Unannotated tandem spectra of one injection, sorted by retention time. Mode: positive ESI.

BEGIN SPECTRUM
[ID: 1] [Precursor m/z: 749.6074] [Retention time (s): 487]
184.072|318 239.236|183 340.304|308 346.152|185
384.257|171 412.148|166 416.318|156 428.701|200
486.387|375 488.480|144 515.433|196 562.496|198
563.525|181 564.935|187 575.503|554 577.510|179
604.543|241 605.393|169 605.560|285 746.595|410
747.595|539 749.612|999
END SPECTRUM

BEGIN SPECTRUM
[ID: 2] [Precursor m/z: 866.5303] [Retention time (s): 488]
263.237|107 265.250|96 284.017|125 290.967|135
340.255|107 373.167|150 384.288|120 601.525|281
623.499|95 624.500|390 655.411|107 668.405|111
747.489|608 748.499|162 749.508|113 806.561|999
807.561|305 807.615|138 808.573|208 809.584|148
812.537|134 826.474|102
END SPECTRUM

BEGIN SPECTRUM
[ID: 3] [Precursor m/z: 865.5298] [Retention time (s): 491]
210.164|157 211.148|159 237.175|169 256.131|169
283.020|224 296.197|173 467.249|212 597.504|171
603.531|334 623.501|569 704.487|169 746.483|249
747.492|360 748.482|703 750.492|218 805.555|297
806.567|849 807.573|999 808.590|420 809.551|165
829.493|177 831.574|187
END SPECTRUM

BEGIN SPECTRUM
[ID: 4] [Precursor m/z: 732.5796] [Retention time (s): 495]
236.148|91 456.368|78 457.372|25 474.379|999
475.381|48 480.369|70 481.393|28 496.366|28
498.376|397 645.509|59 646.514|28 732.575|24
END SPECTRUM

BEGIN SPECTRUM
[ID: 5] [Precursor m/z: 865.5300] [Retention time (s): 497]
264.236|150 283.023|242 313.268|124 337.284|111
404.940|106 515.775|110 601.521|154 623.506|315
624.506|266 681.024|115 741.443|249 747.491|364
748.504|286 805.547|115 806.567|999 807.575|667
808.576|201 809.580|115 826.459|150 827.497|116
828.483|316 830.461|151
END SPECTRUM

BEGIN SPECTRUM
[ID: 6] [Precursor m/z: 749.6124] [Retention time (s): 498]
184.074|379 234.229|153 263.275|145 293.975|149
480.364|284 486.377|580 489.195|145 525.837|168
562.509|154 575.506|290 576.516|271 577.505|250
577.563|236 604.532|276 605.541|459 656.403|191
659.758|151 700.688|189 711.955|200 746.596|177
747.609|282 749.612|999
END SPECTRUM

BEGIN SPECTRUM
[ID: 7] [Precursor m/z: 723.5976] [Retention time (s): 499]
187.149|74 236.152|76 247.241|94 313.278|80
333.213|75 335.251|72 354.226|84 442.356|94
460.366|567 461.365|173 466.359|85 470.280|91
480.368|155 498.383|150 551.491|91 578.525|203
579.523|92 594.375|78 604.529|95 616.405|86
721.467|87 723.591|999
END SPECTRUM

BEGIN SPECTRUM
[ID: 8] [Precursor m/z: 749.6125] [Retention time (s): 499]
282.296|127 353.272|164 480.380|169 486.377|442
487.384|180 488.399|204 493.363|158 498.371|240
498.403|173 503.248|142 575.498|342 576.521|129
577.515|309 599.503|153 605.538|409 668.641|149
672.540|158 692.652|133 708.657|129 710.029|158
711.970|291 749.615|999
END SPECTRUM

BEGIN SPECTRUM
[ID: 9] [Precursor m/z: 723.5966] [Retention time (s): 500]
222.143|86 266.261|97 270.217|83 339.293|121
343.109|84 385.279|105 386.652|87 420.136|80
436.159|107 443.375|94 456.373|95 460.357|718
461.364|177 498.383|371 518.341|94 549.490|257
578.518|83 579.530|330 580.534|78 623.486|85
706.510|92 723.596|999
END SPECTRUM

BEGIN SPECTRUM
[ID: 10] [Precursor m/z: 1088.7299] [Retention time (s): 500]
299.269|161 300.271|182 427.229|178 523.301|153
524.474|153 537.491|430 538.485|219 551.509|318
560.321|149 616.483|170 666.643|999 667.646|809
685.644|172 747.497|230 782.495|153 782.583|149
785.577|166 806.567|498 871.807|201 886.948|157
929.537|163 1086.795|188
END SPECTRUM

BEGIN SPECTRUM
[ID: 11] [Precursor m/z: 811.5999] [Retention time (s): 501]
184.072|999 265.246|136 266.163|147 282.279|112
478.335|109 504.304|99 575.508|193 589.535|109
593.440|125 624.495|163 625.503|201 626.509|255
627.533|160 649.625|102 694.697|106 748.489|316
756.511|99 783.030|113 807.571|174 808.606|114
809.600|116 809.734|128
END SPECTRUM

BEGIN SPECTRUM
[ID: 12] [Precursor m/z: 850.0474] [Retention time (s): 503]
246.092|61 247.095|35 275.115|614 276.116|87
282.282|60 373.339|38 377.300|44 479.349|47
565.292|36 575.503|156 575.560|39 576.494|66
577.518|131 623.490|46 697.864|52 722.489|49
755.996|37 788.507|62 807.998|999 809.007|327
810.029|54 847.535|70
END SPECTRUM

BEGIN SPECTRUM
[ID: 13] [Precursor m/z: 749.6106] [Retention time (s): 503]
184.076|278 233.186|101 235.990|120 236.151|102
237.214|102 239.236|184 241.089|109 266.255|153
305.704|120 337.275|158 468.358|146 486.388|274
511.213|106 561.471|106 575.500|432 576.525|120
601.713|140 605.530|216 609.511|156 653.422|106
747.461|106 749.606|999
END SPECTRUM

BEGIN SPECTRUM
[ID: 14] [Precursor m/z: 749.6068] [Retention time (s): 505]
184.071|308 194.994|116 236.152|138 237.153|137
265.181|121 316.772|111 341.165|160 349.240|135
411.292|175 484.350|113 486.375|531 487.379|147
498.375|258 540.839|130 575.500|757 576.407|155
576.511|150 577.506|339 593.375|111 605.539|153
606.552|125 749.601|999
END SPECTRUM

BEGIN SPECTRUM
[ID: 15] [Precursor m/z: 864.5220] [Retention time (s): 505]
262.065|166 294.021|144 294.288|129 300.959|132
414.310|166 496.257|144 527.158|129 528.849|173
578.520|215 604.285|147 623.497|501 624.512|170
703.975|150 747.497|693 748.496|242 804.544|186
804.580|164 806.560|999 807.557|442 808.573|192
828.483|130 846.708|238
END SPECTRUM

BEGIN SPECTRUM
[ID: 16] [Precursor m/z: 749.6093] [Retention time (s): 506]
184.071|220 202.147|105 221.224|106 222.137|124
256.127|125 297.258|100 309.883|88 439.358|82
486.380|148 487.377|84 494.370|94 498.374|288
523.321|100 525.401|98 542.729|98 575.507|237
576.500|120 604.544|184 605.552|100 659.527|105
707.742|95 749.611|999
END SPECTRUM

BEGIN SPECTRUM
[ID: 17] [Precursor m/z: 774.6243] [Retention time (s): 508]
184.075|354 195.004|76 196.007|70 280.966|56
299.078|45 337.163|63 358.247|52 415.130|55
456.379|95 522.351|49 577.550|53 590.507|50
591.526|54 601.510|49 630.549|37 693.979|120
736.588|37 762.567|55 770.576|52 772.493|57
772.600|97 774.625|999
END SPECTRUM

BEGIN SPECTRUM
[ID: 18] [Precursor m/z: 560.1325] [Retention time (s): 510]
185.097|51 203.143|65 209.026|84 223.065|81
225.062|113 226.043|120 247.126|56 268.991|88
269.991|48 270.992|68 284.057|42 285.021|95
287.009|74 289.007|70 295.272|47 300.059|43
305.029|80 357.066|141 358.070|134 360.747|52
558.600|48 560.131|999
END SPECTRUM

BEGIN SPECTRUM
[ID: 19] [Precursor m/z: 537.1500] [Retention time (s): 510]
207.033|83 223.065|417 224.062|118 225.042|370
226.042|101 227.022|98 266.996|282 267.998|164
268.977|225 281.050|269 285.011|994 286.011|169
299.062|877 300.061|179 301.063|121 355.068|999
356.066|258 357.072|117 358.066|106 359.024|94
371.103|135 373.084|209
END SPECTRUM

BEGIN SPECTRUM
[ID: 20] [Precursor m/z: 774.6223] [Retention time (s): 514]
184.076|582 184.113|55 265.254|40 313.274|103
327.291|54 409.371|42 411.280|40 412.385|70
425.984|41 498.257|64 523.471|51 603.529|68
614.246|40 687.505|79 700.527|41 729.977|35
736.623|46 739.420|71 744.214|36 772.599|88
773.101|43 774.620|999
END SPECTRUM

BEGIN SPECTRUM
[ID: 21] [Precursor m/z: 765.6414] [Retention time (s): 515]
236.147|94 265.251|62 313.273|48 480.364|85
484.403|77 485.416|60 498.377|327 499.383|192
500.395|179 501.389|53 502.408|554 503.413|136
504.409|47 576.513|60 577.518|551 578.521|306
579.522|106 625.520|45 761.611|323 762.617|787
763.626|583 765.641|999
END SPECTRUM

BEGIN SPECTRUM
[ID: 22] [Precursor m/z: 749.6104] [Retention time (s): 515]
184.071|198 236.145|127 277.134|120 309.005|121
404.711|110 446.414|114 484.368|98 486.374|448
487.382|164 488.382|177 488.407|126 498.382|306
515.279|105 575.502|281 576.501|113 577.506|127
604.520|200 605.533|127 606.558|135 692.544|98
708.004|99 749.610|999
END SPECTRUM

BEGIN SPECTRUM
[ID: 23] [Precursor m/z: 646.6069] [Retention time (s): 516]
218.141|140 263.229|143 285.138|141 308.292|150
317.074|77 324.327|120 336.124|91 338.098|122
348.183|127 364.356|999 365.371|229 366.331|45
391.376|89 417.906|117 504.192|136 531.025|157
544.514|86 549.499|155 589.305|68 591.077|91
608.198|93 643.616|77
END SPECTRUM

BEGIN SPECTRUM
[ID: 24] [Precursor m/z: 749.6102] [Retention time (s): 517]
184.070|108 236.154|107 263.229|103 267.269|56
335.027|65 468.362|72 480.360|64 486.383|365
487.385|201 489.407|76 498.369|137 561.490|63
575.501|105 576.507|70 577.515|123 604.530|131
604.603|60 604.878|72 605.550|76 606.546|102
745.591|63 749.614|999
END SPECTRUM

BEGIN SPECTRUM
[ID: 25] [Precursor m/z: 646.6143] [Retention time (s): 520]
182.159|230 213.040|131 273.207|212 307.010|144
320.325|168 338.099|117 364.356|999 365.353|141
366.362|135 368.338|71 396.105|185 460.046|137
462.025|79 504.373|128 529.356|91 591.162|168
624.386|77 643.316|102 643.398|99 644.298|99
644.487|53 644.573|73
END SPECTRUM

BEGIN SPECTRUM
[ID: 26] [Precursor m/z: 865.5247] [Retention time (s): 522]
256.125|178 289.132|706 290.132|515 599.503|250
603.533|384 605.550|196 621.474|182 623.499|389
624.498|302 741.438|245 745.487|178 747.490|930
748.496|291 760.607|184 804.547|499 805.555|374
806.575|999 807.560|671 808.561|380 826.485|258
828.468|165 863.619|237
END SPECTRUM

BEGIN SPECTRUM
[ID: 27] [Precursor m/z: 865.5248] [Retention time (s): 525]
184.075|141 191.154|86 248.073|105 265.246|87
289.132|414 290.129|90 296.201|87 402.091|80
491.393|93 510.455|86 601.578|86 603.534|241
621.468|82 623.505|170 734.568|78 747.492|315
748.496|224 804.544|181 806.565|999 807.583|205
829.466|196 865.519|94
END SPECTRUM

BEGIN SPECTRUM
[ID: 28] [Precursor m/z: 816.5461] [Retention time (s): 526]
184.073|538 194.120|131 228.073|120 239.240|91
246.087|223 247.095|124 269.004|113 282.283|107
285.243|130 548.427|88 549.073|141 575.504|185
597.495|83 623.519|94 671.520|409 672.527|276
673.528|89 758.587|999 759.601|144 760.606|189
761.506|111 791.448|83
END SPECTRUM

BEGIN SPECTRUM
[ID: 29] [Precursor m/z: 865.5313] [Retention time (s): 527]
289.132|999 337.201|183 465.238|188 483.182|176
509.337|160 526.134|209 586.164|165 586.461|225
601.525|165 603.541|290 623.495|366 624.486|251
697.472|193 738.625|185 747.499|656 748.495|440
804.557|222 806.575|818 807.566|805 809.589|262
827.453|237 847.715|218
END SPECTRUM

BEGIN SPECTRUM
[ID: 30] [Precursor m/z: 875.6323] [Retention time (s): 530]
184.081|86 184.959|75 186.074|89 275.117|999
276.126|68 283.105|109 286.993|90 293.990|87
373.231|72 502.327|228 505.349|85 575.495|82
645.500|89 671.524|72 672.524|97 744.520|76
758.598|280 808.007|97 817.727|100 846.726|75
873.605|116 875.629|174
END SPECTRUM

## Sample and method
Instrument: maXis
Study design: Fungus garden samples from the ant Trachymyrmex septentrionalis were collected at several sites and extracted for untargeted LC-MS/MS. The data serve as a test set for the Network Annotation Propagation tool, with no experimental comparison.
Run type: standard
Method: C18 reversed phase, ESI, maXis Q-TOF
Data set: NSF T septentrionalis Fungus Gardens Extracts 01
